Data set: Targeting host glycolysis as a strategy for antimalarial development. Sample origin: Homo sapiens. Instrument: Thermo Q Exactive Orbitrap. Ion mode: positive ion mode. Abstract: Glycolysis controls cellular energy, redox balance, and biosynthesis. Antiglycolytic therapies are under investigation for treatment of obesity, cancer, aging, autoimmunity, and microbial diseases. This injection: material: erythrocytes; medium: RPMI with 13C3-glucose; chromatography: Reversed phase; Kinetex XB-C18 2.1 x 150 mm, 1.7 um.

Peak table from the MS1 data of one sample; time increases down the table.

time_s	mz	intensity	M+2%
5	159.964	6.9e4	-
7	150.136	6.5e4	-
7	90.508	6.4e4	-
7	135.926	5.2e4	-
8	126.103	7.3e4	-
8	179.143	6.7e4	-
11	139.087	5.3e4	-
11	102.064	4.9e4	-
12	230.220	1.1e5	-
12	285.279	8.6e4	-
12	150.136	8.3e4	-
12	179.070	7.2e4	-
12	172.133	6.8e4	-
12	258.251	6.0e4	-
13	239.201	7.7e4	-
13	446.121	7.1e4	-
13	263.164	6.8e4	-
13	213.149	6.6e4	-
13	203.180	6.1e4	-
13	104.043	6.0e4	-
13	173.133	5.9e4	-
13	126.100	5.6e4	-
13	134.060	5.6e4	-
13	176.152	5.6e4	-
14	220.118	2.9e5	-
14	115.039	7.1e4	-
14	138.136	6.7e4	-
15	459.172	7.8e4	-
15	74.059	6.6e4	-
15	111.092	6.2e4	-
15	140.011	5.7e4	-
15	148.097	5.5e4	-
16	145.069	5.9e4	-
17	533.191	5.9e4	-
18	129.055	7.7e4	-
18	247.191	5.2e4	-
19	178.950	8.4e4	-
19	127.123	6.2e4	-
20	153.936	8.5e4	-
20	117.935	7.3e4	-
20	98.962	6.5e4	-
20	223.989	6.3e4	-
20	299.062	5.8e4	-
20	261.110	5.8e4	-
21	203.931	1.0e5	-
21	89.508	1.0e5	-
21	211.941	9.5e4	-
21	87.005	6.9e4	-
21	108.518	6.5e4	-
21	112.967	6.3e4	-
21	135.928	6.1e4	-
21	137.071	5.4e4	-
22	151.938	3.0e5	-
22	133.927	2.5e5	-
22	193.930	1.7e5	-
22	108.914	1.4e5	-
22	144.938	1.3e5	-
22	118.943	1.2e5	-
22	229.907	1.2e5	-
22	126.925	1.1e5	-
22	135.926	8.5e4	-
22	163.965	7.9e4	-
22	118.968	7.4e4	-
22	140.996	6.7e4	-
22	116.079	5.8e4	-
23	150.930	7.0e4	-
23	175.942	6.2e4	-
23	206.891	5.8e4	-
23	189.074	5.6e4	-
23	139.963	5.6e4	-
23	155.975	5.2e4	-
23	204.967	7.1e4	-
23	221.190	6.0e4	-
25	142.967	9.7e4	-
25	72.938	6.9e4	-
25	144.982	5.9e4	-
25	171.113	5.0e4	-
26	126.972	1.4e5	-
26	162.949	7.6e4	-
26	138.066	5.7e4	-
27	174.954	2.8e5	-
27	110.021	2.4e5	-
27	185.965	8.7e4	-
27	119.082	7.8e4	-
27	165.983	7.7e4	-
27	159.965	7.6e4	-
27	79.015	7.4e4	-
27	128.082	6.8e4	-
27	131.123	6.6e4	-
27	192.160	6.1e4	-
27	90.508	6.0e4	-
27	167.082	6.0e4	-
28	193.144	6.0e4	-
28	355.855	5.4e4	-
28	153.938	5.3e4	-
28	116.090	5.0e4	-
29	131.113	6.3e4	-
30	99.092	6.2e4	-
30	185.092	6.2e4	-
32	129.055	8.0e4	-
32	122.097	5.7e4	-
32	131.123	5.5e4	-
32	115.059	5.1e4	-
32	303.884	1.0e5	-
32	207.925	8.1e4	-
32	180.066	6.5e4	-
32	125.964	6.0e4	-
32	118.050	5.8e4	-
32	131.071	5.8e4	-
33	77.071	6.1e4	-
33	164.071	6.0e4	-
33	175.108	5.2e4	-
33	128.971	5.2e4	-
34	170.126	5.5e4	-
34	419.316	6.7e4	-
34	261.110	5.8e4	-
34	329.005	5.8e4	-
35	327.008	5.3e4	-
35	171.113	5.3e4	-
36	101.108	6.1e4	-
37	158.118	4.7e4	-
38	111.092	7.0e4	-
38	75.058	5.8e4	-
38	137.071	5.7e4	-
38	88.113	7.8e4	-
38	163.060	6.9e4	-
38	116.079	6.1e4	-
38	159.962	6.0e4	-
38	85.102	5.1e4	-
38	392.288	5.1e4	-
39	101.097	7.1e4	-
39	377.263	6.2e4	-
39	189.074	6.1e4	-
40	255.232	6.5e4	-
40	145.069	5.9e4	-
40	135.928	5.4e4	-
40	90.508	6.1e4	-
41	98.072	9.1e4	-
41	153.938	5.5e4	-
42	122.097	5.0e4	-
42	284.961	5.6e4	-
43	145.955	5.5e4	-
43	173.118	5.4e4	-
43	102.064	5.1e4	-
44	194.162	5.6e4	-
44	205.097	2.3e5	-
44	129.055	8.4e4	-
44	324.217	5.6e4	-
45	104.043	6.1e4	-
45	95.061	5.5e4	-
45	75.058	5.2e4	-
46	247.191	6.1e4	-
46	184.961	5.4e4	-
48	175.108	5.4e4	-
49	115.059	5.2e4	-
50	222.113	7.7e4	-
50	79.028	7.0e4	-
50	117.935	6.6e4	-
50	228.232	6.0e4	-
50	261.110	6.0e4	-
50	377.263	5.9e4	-
50	173.117	5.9e4	-
50	89.941	5.9e4	-
50	151.148	5.4e4	-
50	327.008	5.4e4	-
50	229.907	5.1e4	-
50	158.118	5.1e4	-
50	293.855	5.1e4	-
50	148.097	5.0e4	-
50	172.097	5.0e4	-
50	349.054	8.6e4	-
50	392.288	5.4e4	-
50	140.115	5.0e4	-
50	122.097	4.8e4	-
51	171.113	4.8e4	-
54	152.983	1.8e5	-
54	154.981	1.4e5	-
55	94.975	2.5e5	-
55	184.970	2.1e5	-
55	207.986	1.8e5	-
55	94.546	1.5e5	-
55	193.048	1.4e5	-
55	156.975	1.4e5	-
55	227.945	1.3e5	-
55	153.017	1.2e5	-
55	112.986	1.1e5	-
55	79.026	8.1e4	-
55	214.981	2.8e5	-
55	99.981	2.5e5	-
55	251.829	1.8e5	-
55	216.979	1.5e5	-
55	252.884	1.4e5	-
55	203.007	1.4e5	-
55	101.978	1.3e5	-
55	200.923	1.1e5	-
55	198.926	1.1e5	-
55	254.881	1.0e5	-
55	121.986	9.3e4	-
56	223.939	3.0e5	-
56	246.955	2.8e5	-
